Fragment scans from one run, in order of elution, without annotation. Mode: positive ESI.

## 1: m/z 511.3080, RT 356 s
371.221(7), 468.318(13), 469.321(100), 470.334(26), 471.308(16), 473.275(5), 495.271(12), 495.350(5)

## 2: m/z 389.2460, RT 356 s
183.118(34), 235.144(37), 244.196(43), 247.146(41), 249.168(40), 265.158(66), 267.169(40), 307.208(36), 319.204(38), 321.226(34), 363.306(33), 371.275(49), 373.288(100), 374.291(37)

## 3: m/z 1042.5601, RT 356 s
536.059(5), 616.143(73), 617.146(26), 618.157(5), 648.171(100), 649.174(35), 650.130(24), 650.178(6), 651.133(5)

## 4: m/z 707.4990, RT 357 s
262.255(1), 263.253(1), 337.277(1), 394.318(1), 412.219(1), 651.085(2), 652.104(1), 692.567(1), 707.493(100)

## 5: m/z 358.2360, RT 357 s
221.134(9), 245.195(7), 296.259(7), 316.232(51), 316.245(25), 317.240(17), 319.197(6), 340.264(100), 341.267(24), 342.263(12)

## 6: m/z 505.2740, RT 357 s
463.283(23), 463.336(7), 464.289(9), 464.341(5), 465.297(22), 465.343(9), 466.305(5), 467.313(100), 487.287(7)

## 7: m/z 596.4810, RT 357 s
123.117(7), 339.324(7), 368.353(10), 396.384(100), 397.387(24), 422.399(5), 596.488(94)

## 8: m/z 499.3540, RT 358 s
236.149(100), 441.300(19), 459.251(15), 459.282(17), 461.257(53), 461.278(29), 461.323(61), 480.362(47), 480.387(24), 481.370(33), 482.291(17), 482.322(16), 484.335(13), 484.398(61)

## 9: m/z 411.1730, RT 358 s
185.014(7), 185.131(5), 243.018(11), 257.031(6), 285.065(5), 329.154(5), 329.184(6), 331.172(100), 332.175(34), 338.174(7), 339.164(5), 392.303(40), 393.306(17), 409.190(7)

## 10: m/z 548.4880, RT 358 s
180.103(20), 259.242(31), 272.259(19), 276.269(100), 277.269(27), 294.280(31), 319.194(13), 357.242(18), 374.258(52), 506.297(20), 507.306(48), 508.308(17), 509.324(26), 530.497(20)

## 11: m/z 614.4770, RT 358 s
89.060(53), 133.089(100), 177.110(42), 337.272(27), 415.254(88), 442.319(54), 503.057(25), 569.369(31), 572.520(43), 573.304(53), 573.530(27), 575.323(50), 599.378(63), 614.484(79)

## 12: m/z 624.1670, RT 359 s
311.056(16), 337.034(10), 349.068(12), 351.051(100), 352.055(24), 365.068(10), 421.059(16), 439.068(16), 446.123(25), 465.082(17), 511.087(39), 512.090(10), 552.157(10), 578.166(24)

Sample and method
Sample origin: Lecanicillium psalliotae
Mass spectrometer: Xevo TQ MS
Sample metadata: strain: H35; medium: brown rice
Study: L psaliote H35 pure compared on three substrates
